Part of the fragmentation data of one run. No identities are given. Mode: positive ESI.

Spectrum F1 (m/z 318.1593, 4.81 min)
180.100 999
242.067 359
224.062 165
121.088 147
318.164 114
180.074 111
206.050 80
216.093 77
181.105 73
244.075 65
190.052 59
126.097 58
204.037 58
184.055 50
194.114 47
202.072 47
145.089 45
152.118 45

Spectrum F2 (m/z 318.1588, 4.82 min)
180.103 999
242.070 379
224.059 211
181.101 181
206.046 180
171.143 118
243.068 76
240.051 57
302.869 46
305.177 46
222.045 45
318.157 45
256.267 40
97.954 39
136.088 39
221.149 39
285.703 38
120.047 35

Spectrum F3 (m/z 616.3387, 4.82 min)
315.167 999
202.084 593
180.102 420
327.169 264
305.186 189
367.153 149
316.170 130
148.073 120
181.106 85
349.146 71
456.219 51
245.937 50
328.171 49
510.230 49
242.072 35
224.059 32
206.049 32
331.131 29

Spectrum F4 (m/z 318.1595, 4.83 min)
180.102 999
171.137 533
242.068 322
224.060 210
181.106 141
243.074 98
258.069 66
121.090 64
179.041 60
206.043 59
120.081 52
93.072 49
126.091 48
225.061 48
245.221 44
133.085 41
196.066 41
183.134 38

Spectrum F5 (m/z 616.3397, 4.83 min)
315.167 999
202.083 584
180.102 423
327.167 219
148.072 122
316.168 117
367.155 104
349.142 98
305.186 96
181.106 78
203.091 63
456.217 61
328.174 52
510.232 51
245.936 48
224.060 38
511.227 35
306.186 29

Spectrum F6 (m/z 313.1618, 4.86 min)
313.163 999
209.115 107
122.104 83
237.107 76
227.179 72
238.122 72
293.179 69
233.098 67
200.141 65
109.100 60
225.160 60
151.109 56
79.055 54
139.115 51
251.159 51
119.084 49
255.119 49
153.059 45

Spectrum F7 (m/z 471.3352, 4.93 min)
171.138 999
453.306 147
172.141 114
89.061 40
454.309 36
471.334 36
133.086 35

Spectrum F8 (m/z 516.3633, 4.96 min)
171.137 999
514.358 232
497.332 199
172.141 117
498.335 51
89.060 45
133.085 43
177.113 22

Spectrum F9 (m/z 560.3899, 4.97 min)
171.138 999
558.385 370
541.358 164
172.141 116
89.060 44
133.086 44
542.360 38
177.111 29
560.393 23

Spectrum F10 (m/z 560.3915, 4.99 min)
171.137 999
558.385 344
541.358 181
172.141 124
133.086 57
542.361 49
89.060 40
560.390 25
177.111 21

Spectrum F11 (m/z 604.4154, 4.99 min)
171.137 999
602.412 473
585.384 142
172.141 127
133.086 60
89.060 52
586.389 42
604.417 32
177.112 21
463.251 20

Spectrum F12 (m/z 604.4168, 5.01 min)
171.138 999
602.411 467
585.383 149
172.141 98
89.060 64
133.085 62
586.391 43
604.420 35
303.216 21
177.113 20

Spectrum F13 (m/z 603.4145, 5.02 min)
171.138 999
585.383 131
172.141 117
603.415 103
89.060 91
133.086 53
586.390 45
177.110 23

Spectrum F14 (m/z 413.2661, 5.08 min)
413.264 999
171.138 149
89.061 23
411.262 22
133.084 21
401.765 19
411.225 16
402.753 14
410.761 14
172.141 12
330.725 12
251.163 11
171.203 11
214.132 11
391.915 11
311.180 11
265.168 10
359.228 10

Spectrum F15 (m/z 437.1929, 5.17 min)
437.194 999
430.136 66
414.155 43
240.983 42
430.164 42
278.996 37
391.115 35
98.987 31
247.176 31
391.143 30
397.908 29
239.173 28
285.217 28
409.164 28
269.109 27
253.219 26
318.196 26
322.194 26

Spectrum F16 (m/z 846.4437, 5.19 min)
415.211 999
119.086 733
437.192 379
432.239 283
416.213 269
135.079 206
281.137 129
433.238 72
417.217 61
129.054 61
120.086 52
438.195 48
136.083 32
377.795 26
434.229 25
147.065 24
282.143 22
296.758 22

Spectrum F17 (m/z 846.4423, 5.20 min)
415.210 999
119.085 785
437.194 403
416.214 386
432.239 325
135.079 172
281.137 92
433.253 90
438.195 79
415.162 77
120.090 48
434.247 48
745.495 42
357.161 40
736.553 38
87.043 37
844.577 37
175.078 35

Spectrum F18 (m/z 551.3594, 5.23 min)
180.101 999
305.187 392
259.180 316
136.112 216
181.103 146
551.364 114
306.186 86
549.370 52
534.381 48
303.171 43
137.115 40
313.201 34
75.968 32
171.142 32
493.239 32
232.182 28
433.219 28
255.163 27

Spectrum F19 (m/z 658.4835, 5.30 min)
117.091 999
175.133 800
233.174 458
176.135 418
210.118 156
376.718 156
350.265 149
269.201 146
349.254 146
407.298 146
535.279 143
111.121 139
585.443 139
469.032 136
146.090 133
610.044 126
185.152 123
591.724 123

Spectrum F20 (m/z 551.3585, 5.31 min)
259.179 999
180.101 655
136.112 302
305.182 237
426.271 219
260.181 192
551.358 150
306.193 134
124.074 106
126.094 83
185.154 73
476.000 73
181.108 70
301.193 65
141.999 63
549.384 63
315.175 61
548.348 61

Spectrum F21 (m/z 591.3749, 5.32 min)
591.366 999
393.235 103
589.363 103
545.358 95
583.337 88
89.059 86
299.142 86
219.120 84
147.105 80
139.114 78
115.055 74
255.166 72
297.164 72
455.905 69
529.275 69
568.310 69
308.284 67
353.326 67

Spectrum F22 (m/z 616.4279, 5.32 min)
245.936 999
247.928 791
540.004 724
185.151 583
331.952 566
616.430 545
274.932 520
455.994 408
269.938 383
413.974 362
227.924 333
558.018 333
229.923 329
182.969 325
475.991 316
393.970 300
244.925 287
613.366 283

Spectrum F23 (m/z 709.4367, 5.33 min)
709.438 999
705.433 239
707.449 215
593.359 149
133.092 128
706.447 128
169.092 121
413.678 114
621.321 114
339.195 111
380.262 111
706.385 111
223.135 104
553.455 104
193.127 101
194.111 101
310.280 101
389.214 101

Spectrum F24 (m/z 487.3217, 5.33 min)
487.321 999
405.170 142
485.318 102
442.254 100
183.085 92
184.172 92
367.214 90
461.193 90
125.059 87
149.132 87
313.281 85
447.802 85
460.224 85
167.102 80
348.760 80
466.289 80
81.071 75
172.110 75

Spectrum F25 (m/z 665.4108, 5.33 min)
665.403 999
357.149 234
335.160 168
662.421 157
339.281 149
333.196 141
133.087 117
375.155 112
662.380 101
299.690 99
642.300 99
197.120 93
241.137 93
243.195 91
626.877 91
661.448 91
663.435 91
132.071 88

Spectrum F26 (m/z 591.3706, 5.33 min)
591.369 999
589.351 482
372.247 91
438.359 91
88.043 80
257.113 80
443.227 80
588.365 77
151.114 75
385.233 75
569.311 75
573.331 75
173.118 73
395.699 68
448.272 68
231.136 66
558.356 66
124.041 64

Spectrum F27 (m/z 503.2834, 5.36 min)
503.281 999
501.302 235
147.116 179
121.096 147
125.095 147
323.037 128
81.074 122
477.184 116
325.205 94
429.265 94
308.202 91
449.310 91
262.097 88
366.263 88
169.102 85
241.114 85
425.311 85
443.513 85

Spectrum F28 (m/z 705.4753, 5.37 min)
357.278 999
358.281 286
175.147 122
221.153 76
375.287 68
321.253 61
195.137 56
161.133 50
359.285 49
703.412 47
149.134 46
339.272 46
261.184 46
247.170 45
189.161 43
119.086 42
201.166 41
177.162 39

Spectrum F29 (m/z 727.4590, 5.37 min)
415.281 999
416.287 267
433.294 191
323.257 101
725.332 82
357.279 45
335.212 44
417.289 43
337.242 41
410.326 40
724.323 38
414.235 37
418.294 37
667.298 31
398.840 30
415.484 29
166.090 27
338.178 27

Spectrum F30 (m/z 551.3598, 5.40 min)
180.102 999
259.180 584
136.112 269
305.186 248
551.358 136
181.106 106
260.185 71
549.334 66
549.313 64
426.272 62
548.306 56
306.185 46
301.189 45
124.078 35
137.118 32
120.077 32
261.192 28
244.140 26

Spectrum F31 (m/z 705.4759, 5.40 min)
357.277 999
358.282 302
373.275 148
339.268 135
355.260 134
375.283 125
184.075 91
337.252 62
356.269 51
213.161 50
235.170 48
359.287 46
135.117 45
211.143 45
119.085 43
374.270 43
195.136 41
171.137 39

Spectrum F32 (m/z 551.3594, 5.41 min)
180.102 999
136.111 273
259.177 259
305.187 218
548.310 133
181.103 114
426.269 83
551.357 79
306.192 72
260.183 58
549.328 46
126.092 43
121.089 40
549.398 33
301.193 32
261.194 31
124.077 27
269.209 25

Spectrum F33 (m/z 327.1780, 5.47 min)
327.178 999
303.288 67
309.088 55
171.020 52
298.723 51
110.072 49
206.167 48
271.865 46
247.231 45
107.049 43
138.097 43
163.149 42
157.021 39
161.139 39
117.069 37
173.105 37
172.952 36
213.057 36

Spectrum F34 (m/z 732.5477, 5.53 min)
732.557 999
729.420 623
715.529 467
401.171 385
117.095 367
209.152 367
225.173 367
138.135 339
179.844 321
277.008 321
171.128 312
249.188 312
237.161 293
557.153 293
203.079 275
264.127 275
313.211 275
583.263 266

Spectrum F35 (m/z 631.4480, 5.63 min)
199.169 999
631.445 142
200.172 140
613.416 109
133.086 61
89.060 47
614.419 39
177.111 26
463.249 22

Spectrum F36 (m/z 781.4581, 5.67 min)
781.457 999
723.457 55
199.164 53
779.519 53
271.138 44
778.528 41
439.253 40
724.447 40
777.500 39
339.241 32
434.355 31
778.984 30
669.375 29
103.029 28
89.062 28
344.268 27
351.194 27
448.176 27

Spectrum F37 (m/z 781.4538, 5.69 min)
781.453 999
779.508 154
329.159 109
243.219 103
694.463 103
425.258 92
187.154 88
649.418 86
243.156 81
322.274 79
127.101 77
188.134 77
319.235 77
229.149 75
81.030 73
344.108 71
433.194 71
778.482 71

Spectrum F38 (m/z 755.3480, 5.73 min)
755.357 999
753.363 414
635.301 370
695.318 311
693.339 274
696.338 219
752.387 171
613.354 161
752.505 157
313.217 154
752.899 140
573.294 133
459.217 130
744.008 130
242.202 127
523.295 127
673.435 127
272.958 120

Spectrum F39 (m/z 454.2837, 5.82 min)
313.273 999
314.276 256
436.281 211
282.279 90
216.062 72
393.238 64
315.278 30
394.252 28
198.051 25
239.235 22

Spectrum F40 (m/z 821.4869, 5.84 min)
821.489 999
171.136 73
817.545 70
819.439 36
818.577 35
89.062 35
281.249 34
297.222 31
737.508 31
371.162 31
556.885 29
684.073 29
757.768 29
227.208 27
354.081 27
686.310 27
93.068 26
177.109 26

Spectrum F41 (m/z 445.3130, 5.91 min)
445.314 999
443.352 199
203.181 19
201.166 15
249.183 12
407.333 12
425.333 11
303.229 10
245.188 10
213.187 9
133.096 9
163.146 9
373.197 8
149.098 8
189.163 7
173.910 7
192.097 7
173.125 7

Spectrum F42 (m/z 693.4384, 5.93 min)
693.440 999
690.444 132
691.449 73
689.434 51
397.235 40
227.199 38
635.363 38
89.061 36
637.321 35
185.132 32
142.046 31
615.876 29
573.305 29
213.170 27
214.188 27
117.093 26
167.053 26
134.090 24

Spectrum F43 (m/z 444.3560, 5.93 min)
444.355 999
425.340 256
189.162 234
407.328 208
425.371 208
89.060 200
203.179 186
249.187 166
109.099 155
285.216 143
119.083 138
341.263 135
231.165 132
123.116 115
149.099 110
384.967 107
228.189 98
244.980 98

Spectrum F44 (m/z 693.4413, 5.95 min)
693.441 999
690.457 281
691.454 234
133.085 92
213.187 87
637.327 84
575.316 78
315.226 68
395.264 65
177.108 64
573.312 64
615.324 64
221.135 62
635.342 55
313.255 51
511.270 51
577.307 50
168.105 48

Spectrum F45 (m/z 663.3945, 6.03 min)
663.399 999
661.410 110
227.200 83
660.395 77
526.308 64
661.199 58
389.183 56
203.171 55
442.945 51
567.427 50
529.343 47
617.391 46
623.842 46
103.040 45
313.283 45
87.042 44
494.274 44
146.094 42

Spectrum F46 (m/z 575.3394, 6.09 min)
575.340 999
573.360 130
133.087 120
177.110 104
89.063 90
291.235 74
125.095 52
102.069 47
573.590 46
83.087 43
248.133 43
331.176 43
356.223 43
280.130 39
541.392 39
337.186 38
559.368 38
163.115 37

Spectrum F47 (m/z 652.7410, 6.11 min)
89.059 999
177.111 819
133.085 775
652.736 703
650.743 469
651.079 380
227.197 340
199.169 320
117.093 296
247.202 279
309.176 272
647.058 272
591.313 231
495.263 224
85.102 221
308.721 221
93.071 217
254.141 217

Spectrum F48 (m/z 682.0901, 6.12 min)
89.061 999
133.086 744
682.090 608
124.081 380
291.232 375
102.069 297
221.137 280
679.411 280
247.209 272
144.078 264
210.116 264
680.454 255
131.066 250
121.067 244
117.090 233
175.097 214
678.407 211
134.090 203

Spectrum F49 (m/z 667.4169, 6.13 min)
667.410 999
133.086 877
89.060 770
177.111 615
144.077 372
247.208 305
665.426 291
166.085 287
451.228 283
85.103 269
665.765 245
660.079 228
291.230 220
221.140 206
210.118 192
124.080 188
265.161 174
463.251 172

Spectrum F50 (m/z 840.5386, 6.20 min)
840.539 999
838.007 34
227.199 33
837.505 33
639.357 23
836.585 23
228.204 17
838.505 17

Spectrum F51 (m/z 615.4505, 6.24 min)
227.200 999
228.204 144
615.451 111
597.421 102
133.085 58
89.060 42
598.427 41
177.111 23

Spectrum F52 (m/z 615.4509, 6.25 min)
227.200 999
615.451 177
597.420 166
228.204 150
598.424 55
133.086 51
89.060 42
177.112 22

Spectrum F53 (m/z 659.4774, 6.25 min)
227.200 999
228.203 160
659.478 154
641.448 103
133.086 65
89.060 51
642.449 33
463.253 22
177.112 20

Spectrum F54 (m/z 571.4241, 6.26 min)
227.200 999
228.203 153
553.395 149
571.424 88
133.086 44
554.399 42
89.060 37
177.112 22

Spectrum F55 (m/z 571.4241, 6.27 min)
227.200 999
228.204 158
553.395 129
571.425 76
89.060 45
554.400 41
133.086 32

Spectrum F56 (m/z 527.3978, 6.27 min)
227.200 999
509.369 161
228.203 151
510.371 43
527.398 41
133.086 29
89.060 24

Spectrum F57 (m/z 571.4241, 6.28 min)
227.200 999
228.204 154
553.395 125
571.424 77
133.086 42
554.398 40
89.060 37

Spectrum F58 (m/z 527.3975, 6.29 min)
227.200 999
228.203 158
509.369 147
527.399 45
510.372 41
89.060 26
133.085 25

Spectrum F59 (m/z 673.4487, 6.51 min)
673.451 999
177.113 87
670.452 79
89.058 70
671.450 58
671.403 49
247.208 40
209.115 38
210.115 38
652.262 37
670.951 37
657.351 36
397.835 35
418.212 35
441.275 33
259.266 32
309.196 32
497.865 32

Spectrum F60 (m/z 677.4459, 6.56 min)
677.443 999
675.461 232
675.420 184
675.912 132
674.452 130
674.906 69
673.440 66
559.321 64
619.346 60
133.087 55
177.109 54
451.232 45
89.058 44
228.201 40
241.203 39
557.323 39
611.430 39
144.076 38

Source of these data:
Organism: Homo sapiens
Mass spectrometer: maXis impact HD
Material: stool (fecal swab)
Extract: 90% ethanol-water
Method: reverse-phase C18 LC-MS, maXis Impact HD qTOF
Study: American Gut Phase 1 - Metabolomics
Repository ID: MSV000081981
